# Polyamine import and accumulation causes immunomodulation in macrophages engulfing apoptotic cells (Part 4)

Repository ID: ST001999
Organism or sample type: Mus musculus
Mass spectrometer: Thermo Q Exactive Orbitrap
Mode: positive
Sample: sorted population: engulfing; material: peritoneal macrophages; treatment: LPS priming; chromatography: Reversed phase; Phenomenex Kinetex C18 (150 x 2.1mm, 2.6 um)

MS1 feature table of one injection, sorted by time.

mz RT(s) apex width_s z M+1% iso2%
146.071 178 3.6e4 6 - - -
152.045 178 2.8e4 5 - - -
110.060 178 2.4e4 14 - - -
174.077 178 2.3e4 2 - - -
133.076 178 2.1e4 10 - - -
189.077 178 2.1e4 5 - - -
141.053 178 2.0e4 6 - - -
182.985 179 1.2e5 4 - - -
199.987 179 3.5e4 7 - - -
227.982 179 2.7e4 3 - - -
505.408 179 5.1e4 2 - - -
784.579 179 2.5e4 3 - - -
806.565 179 2.1e4 4 - - -
522.435 179 1.3e6 2 1 30 5
116.058 179 1.2e5 4 - - -
550.466 179 7.5e4 2 1 31 -
126.079 179 5.2e4 12 - - -
73.064 179 4.1e4 1 - - -
527.390 179 2.3e4 1 - - -
384.346 181 2.6e4 3 - - -
83.058 182 3.7e5 1 - - -
83.056 182 1.3e5 2 - - -
157.097 182 3.7e4 9 - - -
82.053 182 1.6e5 19 - - -
72.045 183 7.4e5 5 - - -
86.037 183 4.9e4 8 - - -
107.071 183 3.6e4 19 - - -
79.022 183 3.0e4 8 - - -
114.079 183 2.3e4 9 - - -
70.041 183 2.0e4 8 - - -
85.076 183 1.1e6 5 - - -
95.061 183 1.1e6 4 - - -
97.076 183 9.3e5 4 - - -
74.061 183 7.3e5 4 - - -
80.050 183 5.4e5 1 - - -
123.055 183 3.5e5 12 1 6 -
131.081 183 3.0e5 13 1 6 -
96.069 183 2.8e5 2 - - -
87.092 183 2.8e5 1 - - -
135.079 183 2.7e5 9 - - -
112.087 183 2.7e5 12 - - -
126.103 183 2.5e5 7 1 7 -
154.097 183 2.4e5 12 - - -
100.060 183 2.3e5 6 - - -
103.050 183 2.2e5 15 - - -
107.061 183 2.2e5 2 1 7 11
134.071 183 1.7e5 2 - - -
128.118 183 1.3e5 2 - - -
70.066 183 1.3e5 1 - - -
160.074 183 1.1e5 5 - - -
150.066 183 8.5e4 9 - - -
159.112 183 8.4e4 21 - - -
123.092 183 8.4e4 31 - - -
160.096 183 8.0e4 12 - - -
114.055 183 7.9e4 12 - - -
82.066 183 7.2e4 3 - - -
147.066 183 7.1e4 1 - - -
83.055 183 7.0e4 3 - - -
98.060 183 7.0e4 4 - - -
149.094 183 7.0e4 9 - - -
137.071 183 6.9e4 2 - - -
93.045 183 6.7e4 1 - - -
119.060 183 6.1e4 2 - - -
146.081 183 6.1e4 13 - - -
178.084 183 5.5e4 9 - - -
159.066 183 5.2e4 2 - - -
155.129 183 4.8e4 1 - - -
121.076 183 4.6e4 1 - - -
118.065 183 4.5e4 1 - - -
114.103 183 4.2e4 1 - - -
110.084 183 4.0e4 3 - - -
167.129 183 3.3e4 3 - - -
101.108 183 3.0e4 3 - - -
162.066 183 2.7e4 4 - - -
94.066 183 2.7e4 9 - - -
104.071 183 2.5e4 17 - - -
750.539 183 2.2e4 2 - - -
192.088 183 2.2e4 2 - - -
178.134 183 2.2e4 3 - - -
184.071 183 2.0e4 8 - - -
178.097 183 2.0e4 20 - - -
129.102 183 2.0e4 9 - - -
112.051 183 7.6e5 25 - - -
171.149 183 1.1e5 27 - - -
151.074 183 5.2e4 3 - - -
73.048 184 3.3e4 5 - - -
75.032 184 2.2e4 21 - - -
628.193 185 8.4e5 1 1 55 34
68.050 185 7.9e5 27 1 6 -
84.058 185 6.2e5 5 1 4 -
87.056 185 2.8e5 8 - - -
136.021 185 1.4e5 65 - - -
195.122 185 1.2e5 34 - - -
141.079 185 9.2e4 20 - - -
86.037 185 7.7e4 6 - - -
656.224 185 7.5e4 1 1 40 37
113.067 185 7.4e4 8 - - -
718.740 185 4.1e4 3 - - -
69.799 185 3.8e4 1 - - -
115.075 185 3.7e4 5 - - -
371.100 185 3.6e4 1 - - -
194.140 185 3.5e4 2 - - -
223.063 185 3.2e4 3 - - -
67.030 185 3.2e4 6 - - -
231.135 185 3.0e4 4 - - -
75.064 185 3.0e4 7 - - -
759.570 185 2.8e4 4 - - -
137.094 185 2.7e4 8 - - -
633.148 185 2.6e4 2 - - -
79.042 185 2.5e4 6 - - -
97.059 185 2.4e4 6 - - -
234.169 185 2.3e4 19 - - -
140.071 185 2.3e4 5 - - -
89.035 185 2.2e4 10 - - -
154.093 185 2.1e4 2 - - -
119.082 185 2.1e4 7 - - -
634.148 185 1.9e4 2 - - -
90.055 185 4.2e5 12 - - -
115.087 185 1.2e5 12 - - -
140.077 185 7.6e4 11 - - -
144.102 185 2.0e4 16 - - -
110.020 186 1.8e5 52 - - -
272.257 186 2.3e4 8 - - -
98.072 186 1.4e6 11 - - -
95.061 186 1.2e6 4 - - -
138.066 186 9.2e5 18 - - -
74.061 186 7.9e5 3 - - -
136.087 186 5.0e5 4 1 6 -
161.082 186 3.7e5 4 - - -
152.082 186 3.5e5 14 - - -
120.056 186 2.9e5 13 - - -
126.066 186 2.8e5 12 - - -
84.045 186 2.5e5 9 - - -
142.061 186 2.3e5 12 - - -
108.056 186 2.2e5 4 - - -
111.055 186 2.1e5 13 - - -
82.053 186 2.0e5 7 - - -
141.066 186 2.0e5 50 - - -
97.040 186 1.9e5 13 - - -
102.055 186 1.9e5 13 - - -
129.066 186 1.8e5 7 - - -
86.061 186 1.7e5 6 - - -
175.097 186 1.2e5 3 - - -
132.065 186 1.2e5 46 - - -
177.076 186 1.1e5 3 - - -
97.064 186 1.0e5 13 - - -
116.071 186 9.8e4 50 - - -
168.076 186 8.9e4 4 - - -
191.092 186 8.1e4 4 - - -
193.108 186 7.6e4 3 - - -
109.040 186 7.2e4 6 - - -
113.067 186 6.5e4 7 - - -
128.082 186 6.0e4 11 - - -
164.081 186 5.9e4 3 - - -
193.071 186 5.9e4 3 - - -
113.068 186 5.7e4 4 - - -
157.060 186 5.5e4 6 - - -
134.045 186 5.4e4 4 - - -
182.092 186 5.4e4 4 - - -
174.112 186 5.3e4 12 - - -
130.050 186 5.2e4 5 - - -
132.055 186 4.5e4 3 - - -
173.082 186 4.2e4 2 - - -
188.092 186 3.8e4 4 - - -
205.108 186 3.7e4 4 - - -
128.045 186 3.5e4 4 - - -
155.081 186 3.3e4 2 - - -
96.045 186 3.2e4 5 - - -
206.103 186 3.2e4 4 - - -
125.058 186 3.0e4 2 - - -
214.108 186 2.8e4 1 - - -
137.058 186 2.5e4 3 - - -
160.087 186 2.3e4 4 - - -
148.074 186 2.2e4 2 - - -
220.082 186 2.1e4 9 - - -
192.124 186 2.1e4 6 - - -
209.103 186 2.0e4 7 - - -
642.513 186 2.0e4 2 - - -
119.045 186 2.0e4 7 - - -
133.051 186 2.0e4 10 - - -
174.077 186 1.9e4 3 - - -
122.071 187 1.3e6 9 1 5 1
117.066 187 1.0e6 13 - - -
115.050 187 5.0e5 11 - - -
75.056 187 5.0e5 11 - - -
84.056 187 4.1e5 14 - - -
74.048 187 3.6e5 8 - - -
139.074 187 2.8e5 15 - - -
156.076 187 2.4e5 14 1 6 -
101.035 187 2.2e5 7 - - -
114.066 187 1.6e5 7 - - -
156.040 187 1.1e5 3 - - -
92.035 187 9.2e4 6 - - -
218.103 187 8.4e4 4 - - -
88.040 187 7.6e4 7 - - -
198.087 187 7.5e4 5 - - -
136.050 187 7.2e4 9 - - -
181.108 187 6.4e4 6 - - -
131.045 187 6.3e4 4 - - -
145.060 187 6.1e4 12 - - -
